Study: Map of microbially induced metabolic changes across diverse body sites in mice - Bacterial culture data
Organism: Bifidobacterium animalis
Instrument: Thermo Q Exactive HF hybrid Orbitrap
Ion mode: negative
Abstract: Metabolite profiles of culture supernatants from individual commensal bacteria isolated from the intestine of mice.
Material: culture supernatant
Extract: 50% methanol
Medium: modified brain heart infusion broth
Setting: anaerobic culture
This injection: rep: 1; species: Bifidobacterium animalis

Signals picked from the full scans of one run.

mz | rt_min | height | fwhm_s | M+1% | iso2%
300.883 | 6.87 | 2.7e4 | 8 | - | -
440.805 | 6.87 | 2.4e4 | 7 | - | -
390.058 | 6.87 | 2.4e4 | 12 | - | -
412.805 | 6.87 | 2.3e4 | 7 | - | -
179.055 | 6.87 | 1.9e4 | 14 | - | -
307.921 | 6.87 | 1.9e4 | 9 | - | -
438.808 | 6.87 | 1.9e4 | 8 | - | -
519.202 | 6.87 | 1.7e4 | 8 | - | -
416.799 | 6.87 | 1.5e4 | 8 | - | -
482.790 | 6.87 | 1.5e4 | 8 | - | -
415.200 | 6.87 | 1.3e4 | 18 | - | -
324.019 | 6.87 | 1.2e4 | 9 | - | -
392.006 | 6.87 | 1.2e4 | 10 | - | -
480.792 | 6.87 | 1.1e4 | 6 | - | -
644.197 | 6.87 | 1.1e4 | 5 | - | -
529.283 | 6.89 | 9.3e4 | 5 | - | -
364.876 | 6.89 | 9.3e4 | 8 | - | -
312.863 | 6.89 | 8.4e4 | 9 | - | -
366.873 | 6.89 | 7.3e4 | 8 | - | -
111.019 | 6.89 | 6.8e4 | 4 | - | -
155.009 | 6.89 | 6.7e4 | 4 | - | -
314.860 | 6.89 | 4.7e4 | 10 | - | -
380.850 | 6.89 | 4.4e4 | 8 | - | -
434.860 | 6.89 | 3.6e4 | 7 | - | -
448.837 | 6.89 | 3.5e4 | 6 | - | -
382.847 | 6.89 | 3.3e4 | 7 | - | -
157.870 | 6.89 | 3.2e4 | 3 | - | -
450.834 | 6.89 | 2.4e4 | 5 | - | -
229.154 | 6.89 | 2.4e4 | 13 | - | -
490.821 | 6.89 | 2.1e4 | 7 | - | -
492.818 | 6.89 | 2.0e4 | 6 | - | -
150.055 | 6.89 | 1.7e4 | 38 | - | -
508.792 | 6.89 | 1.6e4 | 7 | - | -
328.836 | 6.89 | 1.5e4 | 10 | - | -
506.795 | 6.89 | 1.4e4 | 5 | - | -
654.226 | 6.89 | 1.1e4 | 6 | - | -
254.904 | 6.90 | 1.0e5 | 11 | - | -
256.901 | 6.90 | 3.2e4 | 10 | - | -
392.876 | 6.90 | 2.9e4 | 7 | - | -
500.850 | 6.90 | 2.7e4 | 6 | - | -
384.860 | 6.90 | 2.3e4 | 7 | - | -
186.917 | 6.90 | 2.1e4 | 15 | - | -
502.847 | 6.90 | 1.8e4 | 7 | - | -
456.049 | 6.90 | 1.6e4 | 10 | - | -
250.883 | 6.90 | 1.1e4 | 9 | - | -
568.837 | 6.90 | 1.1e4 | 7 | - | -
432.863 | 6.91 | 5.8e4 | 7 | - | -
296.064 | 6.91 | 3.4e4 | 7 | - | -
516.824 | 6.91 | 2.0e4 | 6 | - | -
112.975 | 6.91 | 1.4e4 | 12 | - | -
584.811 | 6.91 | 1.4e4 | 5 | - | -
518.821 | 6.91 | 1.3e4 | 6 | - | -
514.268 | 6.91 | 1.1e4 | 5 | - | -
338.865 | 6.92 | 2.0e4 | 7 | - | -
390.879 | 6.93 | 8.3e4 | 7 | - | -
248.886 | 6.93 | 3.7e4 | 8 | - | -
444.889 | 6.93 | 3.5e4 | 7 | - | -
159.868 | 6.93 | 2.9e4 | 4 | - | -
180.066 | 6.93 | 2.3e4 | 7 | - | -
512.876 | 6.93 | 2.0e4 | 7 | - | -
154.995 | 6.93 | 1.6e4 | 14 | - | -
406.852 | 6.93 | 1.6e4 | 9 | - | -
332.163 | 6.93 | 1.5e4 | 6 | - | -
474.839 | 6.93 | 1.5e4 | 7 | - | -
528.850 | 6.93 | 1.4e4 | 7 | - | -
596.837 | 6.93 | 1.2e4 | 4 | - | -
595.968 | 6.93 | 1.2e4 | 3 | - | -
612.241 | 6.93 | 1.1e4 | 6 | - | -
318.870 | 6.93 | 1.1e4 | 10 | - | -
295.126 | 6.93 | 1.0e4 | 13 | - | -
596.267 | 6.94 | 1.0e5 | 7 | 28 | -
458.866 | 6.94 | 6.1e4 | 7 | - | -
510.879 | 6.94 | 5.8e4 | 7 | - | -
526.853 | 6.94 | 4.0e4 | 6 | - | -
578.866 | 6.94 | 2.7e4 | 7 | - | -
328.113 | 6.94 | 2.6e4 | 5 | - | -
460.863 | 6.94 | 2.5e4 | 6 | - | -
594.840 | 6.94 | 2.2e4 | 7 | - | -
605.996 | 6.94 | 2.1e4 | 5 | - | -
303.971 | 6.94 | 1.5e4 | 8 | - | -
368.032 | 6.94 | 1.4e4 | 17 | - | -
459.993 | 6.94 | 1.3e4 | 9 | - | -
620.842 | 6.94 | 1.2e4 | 11 | - | -
418.009 | 6.94 | 1.2e4 | 5 | - | -
646.853 | 6.94 | 1.0e4 | 9 | - | -
266.061 | 6.95 | 9.3e4 | 5 | 11 | -
196.946 | 6.95 | 8.3e4 | 24 | - | -
84.990 | 6.95 | 8.0e4 | 9 | - | -
334.048 | 6.95 | 6.2e4 | 5 | - | -
402.035 | 6.95 | 4.3e4 | 5 | - | -
470.022 | 6.95 | 3.1e4 | 5 | - | -
361.105 | 6.95 | 3.0e4 | 6 | - | -
538.009 | 6.95 | 2.5e4 | 4 | - | -
254.161 | 6.95 | 1.8e4 | 5 | - | -
485.996 | 6.95 | 1.4e4 | 4 | - | -
216.134 | 6.95 | 1.3e4 | 5 | - | -
673.983 | 6.95 | 1.3e4 | 3 | - | -
732.242 | 6.95 | 1.2e4 | 5 | - | -
350.022 | 6.95 | 1.2e4 | 4 | - | -
272.124 | 6.95 | 1.1e4 | 4 | - | -
287.970 | 6.95 | 1.1e4 | 18 | - | -
621.970 | 6.95 | 1.1e4 | 3 | - | -
536.881 | 6.96 | 8.7e4 | 11 | 9 | 8
331.106 | 6.96 | 6.5e4 | 7 | - | -
588.895 | 6.96 | 5.9e4 | 11 | 11 | -
348.894 | 6.96 | 4.5e4 | 19 | - | -
416.881 | 6.96 | 3.6e4 | 12 | - | -
484.868 | 6.96 | 3.6e4 | 12 | - | -
344.003 | 6.96 | 3.5e4 | 6 | - | -
337.098 | 6.96 | 3.0e4 | 19 | 18 | -
488.059 | 6.96 | 2.8e4 | 24 | - | -
411.990 | 6.96 | 2.8e4 | 5 | - | -
664.255 | 6.96 | 2.7e4 | 7 | 38 | -
280.907 | 6.96 | 2.7e4 | 22 | - | -
479.977 | 6.96 | 2.3e4 | 5 | - | -
292.985 | 6.96 | 1.8e4 | 19 | - | -
656.882 | 6.96 | 1.6e4 | 11 | - | -
129.962 | 6.96 | 1.6e4 | 36 | - | -
224.998 | 6.96 | 1.4e4 | 20 | - | -
270.114 | 6.96 | 1.2e4 | 20 | - | -
547.965 | 6.96 | 1.2e4 | 6 | - | -
360.972 | 6.96 | 1.1e4 | 13 | - | -
159.868 | 6.97 | 3.5e4 | 3 | - | -
552.855 | 6.97 | 2.8e4 | 11 | - | -
405.085 | 6.97 | 1.5e4 | 11 | - | -
602.052 | 6.97 | 1.3e4 | 17 | - | -
395.955 | 6.98 | 1.4e4 | 5 | - | -
181.965 | 6.98 | 1.1e4 | 5 | - | -
604.869 | 7.00 | 4.2e4 | 12 | 13 | -
259.981 | 7.00 | 3.1e4 | 6 | - | -
327.968 | 7.00 | 2.7e4 | 5 | - | -
672.856 | 7.00 | 1.9e4 | 11 | - | -
182.976 | 7.00 | 1.8e4 | 18 | - | -
112.995 | 7.00 | 1.6e4 | 7 | - | -
250.963 | 7.01 | 3.3e4 | 16 | - | -
334.176 | 7.01 | 2.6e4 | 7 | 20 | -
129.975 | 7.01 | 1.9e4 | 27 | - | -
112.977 | 7.02 | 2.7e4 | 6 | - | -
112.993 | 7.02 | 2.2e4 | 8 | - | -
678.991 | 7.02 | 1.8e4 | 5 | - | -
328.902 | 7.02 | 1.5e4 | 26 | - | -
95.976 | 7.02 | 1.1e4 | 5 | - | -
269.110 | 7.03 | 1.1e5 | 34 | - | -
423.017 | 7.03 | 8.8e4 | 5 | 16 | 8
543.017 | 7.03 | 6.3e4 | 5 | 18 | -
329.027 | 7.03 | 6.2e4 | 5 | 12 | 32
261.040 | 7.03 | 5.8e4 | 3 | - | -
429.152 | 7.03 | 4.4e4 | 3 | 28 | -
293.050 | 7.03 | 4.0e4 | 5 | - | -
497.139 | 7.03 | 3.9e4 | 3 | - | -
349.011 | 7.03 | 3.5e4 | 5 | - | -
558.991 | 7.03 | 3.5e4 | 5 | 21 | -
346.061 | 7.03 | 3.3e4 | 7 | - | -
611.004 | 7.03 | 3.0e4 | 5 | 20 | -
416.998 | 7.03 | 2.6e4 | 4 | - | -
225.063 | 7.03 | 2.5e4 | 5 | - | -
397.014 | 7.03 | 2.3e4 | 5 | - | -
112.993 | 7.03 | 2.2e4 | 9 | - | -
465.001 | 7.03 | 2.1e4 | 4 | - | -
263.037 | 7.03 | 1.9e4 | 5 | - | -
626.978 | 7.03 | 1.8e4 | 5 | - | -
112.975 | 7.03 | 1.8e4 | 4 | - | -
565.127 | 7.03 | 1.7e4 | 3 | - | -
309.024 | 7.03 | 1.5e4 | 3 | - | -
345.001 | 7.03 | 1.5e4 | 3 | - | -
556.174 | 7.03 | 1.4e4 | 5 | - | -
694.965 | 7.03 | 1.4e4 | 4 | - | -
633.114 | 7.03 | 1.4e4 | 3 | - | -
532.988 | 7.03 | 1.2e4 | 3 | - | -
272.066 | 7.03 | 1.2e4 | 5 | - | -
552.972 | 7.03 | 1.2e4 | 5 | - | -
412.988 | 7.03 | 1.1e4 | 5 | - | -
277.014 | 7.03 | 1.1e4 | 3 | - | -
249.087 | 7.03 | 1.1e4 | 4 | - | -
491.004 | 7.04 | 5.7e4 | 5 | 14 | -
344.217 | 7.04 | 3.5e4 | 15 | - | -
112.977 | 7.04 | 2.3e4 | 3 | - | -
414.049 | 7.04 | 1.9e4 | 7 | - | -
311.106 | 7.04 | 1.8e4 | 4 | - | -
116.050 | 7.04 | 1.7e4 | 4 | - | -
484.985 | 7.04 | 1.6e4 | 5 | - | -
231.134 | 7.04 | 1.4e4 | 6 | - | -
480.975 | 7.04 | 1.1e4 | 4 | - | -
331.106 | 7.05 | 8.3e4 | 7 | - | -
420.072 | 7.05 | 3.5e4 | 26 | - | -
488.187 | 7.05 | 2.1e4 | 5 | - | -
112.976 | 7.05 | 1.6e4 | 13 | - | -
530.863 | 7.05 | 1.4e4 | 18 | - | -
112.977 | 7.05 | 1.4e4 | 9 | - | -
478.850 | 7.05 | 1.1e4 | 19 | - | -
84.990 | 7.06 | 7.9e4 | 10 | - | -
112.995 | 7.06 | 1.6e4 | 7 | - | -
194.891 | 7.06 | 1.1e4 | 36 | - | -
112.963 | 7.07 | 1.0e5 | 7 | - | -
394.889 | 7.07 | 9.9e4 | 23 | - | -
159.869 | 7.07 | 4.9e4 | 7 | - | -
462.876 | 7.07 | 3.2e4 | 19 | - | -
376.186 | 7.07 | 2.9e4 | 6 | - | -
534.064 | 7.07 | 2.9e4 | 21 | - | -
410.863 | 7.07 | 2.5e4 | 25 | - | -
471.280 | 7.07 | 2.3e4 | 4 | - | -
396.889 | 7.07 | 1.2e4 | 8 | - | -
113.007 | 7.08 | 1.0e5 | 6 | - | -
466.077 | 7.08 | 6.7e4 | 29 | 13 | -
249.807 | 7.08 | 2.9e4 | 8 | - | -
299.917 | 7.08 | 1.9e4 | 32 | - | -
569.255 | 7.08 | 1.7e4 | 9 | 36 | -
646.255 | 7.08 | 1.2e4 | 13 | - | -
301.119 | 7.09 | 1.2e4 | 5 | - | -
253.093 | 7.09 | 1.0e4 | 7 | - | -
206.001 | 7.12 | 3.0e4 | 5 | - | -
555.965 | 7.12 | 2.4e4 | 6 | - | -
356.138 | 7.12 | 2.0e4 | 5 | - | -
260.056 | 7.12 | 1.9e4 | 7 | - | -
372.212 | 7.12 | 1.8e4 | 5 | - | -
288.122 | 7.12 | 1.8e4 | 5 | - | -
151.996 | 7.12 | 1.7e4 | 24 | - | -
100.040 | 7.12 | 1.5e4 | 5 | - | -
455.049 | 7.12 | 1.3e4 | 3 | - | -
207.998 | 7.12 | 1.0e4 | 5 | - | -
419.991 | 7.13 | 9.4e4 | 5 | 9 | -
319.075 | 7.13 | 8.6e4 | 5 | 10 | 7
299.113 | 7.13 | 7.5e4 | 4 | 13 | -
232.004 | 7.13 | 7.4e4 | 6 | 7 | 9
401.196 | 7.13 | 6.3e4 | 4 | 21 | -
487.978 | 7.13 | 4.6e4 | 5 | 13 | -
367.978 | 7.13 | 4.1e4 | 6 | 13 | -
435.965 | 7.13 | 3.2e4 | 5 | - | -
361.960 | 7.13 | 3.2e4 | 6 | - | -
299.991 | 7.13 | 3.2e4 | 6 | - | -
397.017 | 7.13 | 2.5e4 | 5 | - | -
503.952 | 7.13 | 2.4e4 | 5 | - | -
345.119 | 7.13 | 2.2e4 | 3 | - | -
387.062 | 7.13 | 2.2e4 | 4 | - | -
429.947 | 7.13 | 2.0e4 | 6 | - | -
112.991 | 7.13 | 1.9e4 | 7 | - | -
497.934 | 7.13 | 1.7e4 | 6 | - | -
188.035 | 7.13 | 1.4e4 | 5 | - | -
556.046 | 7.13 | 1.4e4 | 19 | - | -
429.215 | 7.13 | 1.3e4 | 11 | - | -
149.042 | 7.13 | 1.3e4 | 6 | - | -
341.975 | 7.13 | 1.2e4 | 5 | - | -
571.939 | 7.13 | 1.2e4 | 6 | - | -
112.995 | 7.13 | 1.2e4 | 13 | - | -
623.953 | 7.13 | 1.1e4 | 6 | - | -
273.988 | 7.13 | 1.0e4 | 7 | - | -
102.948 | 7.14 | 8.2e4 | 16 | - | -
293.973 | 7.14 | 7.1e4 | 6 | 9 | 9
342.875 | 7.14 | 2.0e4 | 28 | - | -
112.977 | 7.14 | 1.5e4 | 5 | - | -
130.957 | 7.15 | 5.1e4 | 33 | - | -
343.197 | 7.15 | 1.6e4 | 5 | - | -
248.079 | 7.15 | 1.4e4 | 4 | - | -
409.309 | 7.15 | 1.3e4 | 24 | - | -
113.007 | 7.16 | 7.1e4 | 3 | - | -
191.931 | 7.16 | 2.4e4 | 41 | - | -
400.086 | 7.16 | 1.6e4 | 45 | - | -
318.148 | 7.17 | 2.8e4 | 6 | - | -
352.085 | 7.19 | 3.8e4 | 45 | - | -
192.928 | 7.19 | 3.7e4 | 19 | - | -
482.051 | 7.19 | 1.8e4 | 31 | - | -
239.102 | 7.19 | 1.6e4 | 4 | - | -
113.008 | 7.20 | 7.4e4 | 8 | - | -
331.103 | 7.20 | 6.3e4 | 10 | - | -
364.186 | 7.20 | 3.1e4 | 8 | - | -
191.928 | 7.20 | 1.9e4 | 36 | - | -
112.995 | 7.20 | 1.1e4 | 15 | - | -
256.919 | 7.20 | 1.1e4 | 25 | - | -
316.737 | 7.21 | 4.6e4 | 29 | - | -
318.736 | 7.21 | 2.2e4 | 16 | - | -
226.799 | 7.21 | 2.2e4 | 16 | - | -
551.317 | 7.21 | 1.8e4 | 23 | 35 | -
159.869 | 7.22 | 8.6e4 | 16 | - | -
112.963 | 7.22 | 8.2e4 | 10 | - | -
113.007 | 7.22 | 5.0e4 | 4 | - | -
180.875 | 7.22 | 1.9e4 | 14 | - | -
180.878 | 7.23 | 9.8e4 | 13 | - | -
249.807 | 7.23 | 5.6e4 | 12 | - | -
261.123 | 7.23 | 4.4e4 | 5 | 15 | -
399.090 | 7.23 | 1.5e4 | 29 | - | -
286.103 | 7.23 | 1.5e4 | 6 | - | -
260.915 | 7.23 | 1.4e4 | 30 | - | -
192.932 | 7.23 | 1.1e4 | 40 | - | -
113.007 | 7.24 | 7.2e4 | 12 | - | -
351.040 | 7.24 | 4.8e4 | 6 | 14 | -
226.800 | 7.24 | 4.1e4 | 15 | - | -
185.056 | 7.24 | 2.2e4 | 6 | - | -
419.027 | 7.24 | 2.1e4 | 6 | - | -
299.027 | 7.24 | 1.7e4 | 7 | - | -
305.035 | 7.24 | 1.5e4 | 6 | - | -
112.993 | 7.24 | 1.5e4 | 6 | - | -
320.160 | 7.24 | 1.4e4 | 4 | - | -
367.014 | 7.24 | 1.0e4 | 6 | - | -
402.116 | 7.26 | 3.2e4 | 4 | - | -
112.977 | 7.26 | 1.4e4 | 5 | - | -
90.009 | 7.26 | 1.1e4 | 59 | - | -
316.186 | 7.27 | 8.0e4 | 6 | 15 | -
188.932 | 7.27 | 5.3e4 | 41 | - | -
144.943 | 7.27 | 3.0e4 | 39 | - | -
384.173 | 7.27 | 1.5e4 | 6 | - | -
85.999 | 7.27 | 1.4e4 | 32 | - | -
392.181 | 7.27 | 1.3e4 | 6 | - | -
470.223 | 7.27 | 1.1e4 | 6 | - | -
277.118 | 7.28 | 1.9e4 | 10 | 18 | -
521.184 | 7.29 | 4.3e4 | 6 | 25 | -
105.960 | 7.29 | 3.7e4 | 49 | - | -
414.064 | 7.29 | 3.2e4 | 39 | - | -
391.197 | 7.29 | 2.1e4 | 4 | - | -
228.797 | 7.29 | 1.7e4 | 15 | - | -
311.048 | 7.31 | 4.5e4 | 6 | 15 | -
192.928 | 7.31 | 4.4e4 | 14 | - | -
431.228 | 7.31 | 3.3e4 | 8 | 21 | -
333.030 | 7.31 | 2.4e4 | 5 | - | -
357.213 | 7.31 | 1.7e4 | 7 | - | -
265.043 | 7.31 | 1.3e4 | 5 | - | -
430.027 | 7.31 | 1.1e4 | 27 | - | -
599.317 | 7.31 | 1.1e4 | 7 | 38 | -
102.948 | 7.32 | 9.6e4 | 24 | - | -
105.989 | 7.32 | 6.6e4 | 61 | - | -
358.197 | 7.32 | 5.7e4 | 7 | 16 | -
372.212 | 7.32 | 2.9e4 | 5 | 19 | -
380.178 | 7.32 | 1.4e4 | 4 | - | -
354.163 | 7.33 | 5.5e4 | 5 | 16 | -
300.134 | 7.33 | 1.8e4 | 6 | 22 | -
240.098 | 7.33 | 1.3e4 | 4 | - | -
112.963 | 7.34 | 5.2e4 | 6 | - | -
318.148 | 7.37 | 1.2e4 | 7 | - | -
299.121 | 7.38 | 4.5e4 | 7 | 12 | -
146.082 | 7.38 | 3.9e4 | 4 | - | -
112.963 | 7.38 | 3.3e4 | 14 | - | -
333.074 | 7.38 | 2.2e4 | 4 | - | -
272.160 | 7.38 | 1.9e4 | 5 | - | -
397.975 | 7.38 | 1.1e4 | 5 | - | -
303.095 | 7.39 | 6.2e4 | 4 | 13 | -
255.131 | 7.39 | 5.5e4 | 5 | 8 | -
252.045 | 7.39 | 2.3e4 | 4 | - | -
329.988 | 7.39 | 1.7e4 | 6 | - | -
342.176 | 7.39 | 1.7e4 | 5 | - | -
289.955 | 7.39 | 1.6e4 | 7 | - | -
378.165 | 7.39 | 1.3e4 | 5 | - | -
320.032 | 7.39 | 1.2e4 | 4 | - | -
406.196 | 7.39 | 1.1e4 | 9 | - | -
135.970 | 7.41 | 4.5e4 | 44 | - | -
257.161 | 7.41 | 1.7e4 | 5 | - | -
347.121 | 7.41 | 1.6e4 | 5 | - | -
303.166 | 7.41 | 1.4e4 | 5 | - | -
142.981 | 7.41 | 1.4e4 | 7 | - | -
397.068 | 7.41 | 1.3e4 | 4 | - | -
699.317 | 7.41 | 1.3e4 | 4 | - | -
119.975 | 7.41 | 1.2e4 | 13 | - | -
287.955 | 7.41 | 1.0e4 | 7 | - | -
383.121 | 7.42 | 9.7e4 | 4 | 20 | -
332.014 | 7.42 | 6.1e4 | 5 | 13 | 7
465.171 | 7.42 | 5.6e4 | 4 | 20 | -
384.027 | 7.42 | 5.3e4 | 5 | 13 | -
325.995 | 7.42 | 5.2e4 | 5 | 12 | 10
399.094 | 7.42 | 3.2e4 | 34 | - | -
238.024 | 7.42 | 2.6e4 | 4 | - | -
202.048 | 7.42 | 2.5e4 | 4 | - | -
400.001 | 7.42 | 2.3e4 | 4 | - | -
270.035 | 7.42 | 2.2e4 | 5 | - | -
348.158 | 7.42 | 1.9e4 | 9 | 15 | -
452.014 | 7.42 | 1.8e4 | 4 | - | -
156.063 | 7.42 | 1.8e4 | 6 | - | -
347.977 | 7.42 | 1.6e4 | 5 | - | -
306.011 | 7.42 | 1.6e4 | 4 | - | -
533.158 | 7.42 | 1.5e4 | 5 | - | -
451.108 | 7.42 | 1.5e4 | 4 | - | -
274.118 | 7.42 | 1.3e4 | 4 | - | -
83.025 | 7.42 | 1.1e4 | 52 | - | -
320.160 | 7.43 | 9.5e4 | 5 | 16 | -
84.990 | 7.43 | 8.1e4 | 28 | - | -
113.008 | 7.43 | 3.2e4 | 3 | - | -
153.031 | 7.43 | 2.0e4 | 3 | - | -
140.985 | 7.43 | 1.5e4 | 33 | - | -
228.084 | 7.43 | 1.5e4 | 9 | - | -
388.147 | 7.43 | 1.3e4 | 4 | - | -
560.273 | 7.44 | 1.5e4 | 9 | 30 | -
286.103 | 7.45 | 1.8e4 | 6 | - | -
103.003 | 7.45 | 1.4e4 | 22 | - | -
401.238 | 7.45 | 1.2e4 | 6 | - | -
343.128 | 7.45 | 1.2e4 | 4 | - | -
398.189 | 7.47 | 3.1e4 | 9 | 19 | -
350.170 | 7.47 | 2.4e4 | 5 | 17 | -
121.912 | 7.47 | 2.2e4 | 24 | - | -
184.072 | 7.47 | 2.1e4 | 5 | - | -
297.144 | 7.47 | 1.7e4 | 5 | - | -
595.271 | 7.48 | 2.3e4 | 7 | 32 | -
587.265 | 7.48 | 2.3e4 | 5 | 34 | -
98.906 | 7.48 | 1.2e4 | 12 | - | -
136.861 | 7.48 | 1.1e4 | 19 | - | -
387.113 | 7.48 | 1.1e4 | 11 | - | -
341.107 | 7.48 | 1.0e4 | 9 | - | -
213.123 | 7.49 | 4.6e4 | 12 | 9 | -
358.197 | 7.49 | 3.6e4 | 10 | - | -
545.280 | 7.49 | 1.7e4 | 8 | 23 | -
240.098 | 7.49 | 1.3e4 | 4 | - | -
369.224 | 7.49 | 1.1e4 | 4 | - | -
134.864 | 7.51 | 9.9e4 | 22 | - | -
159.869 | 7.51 | 6.9e4 | 7 | - | -
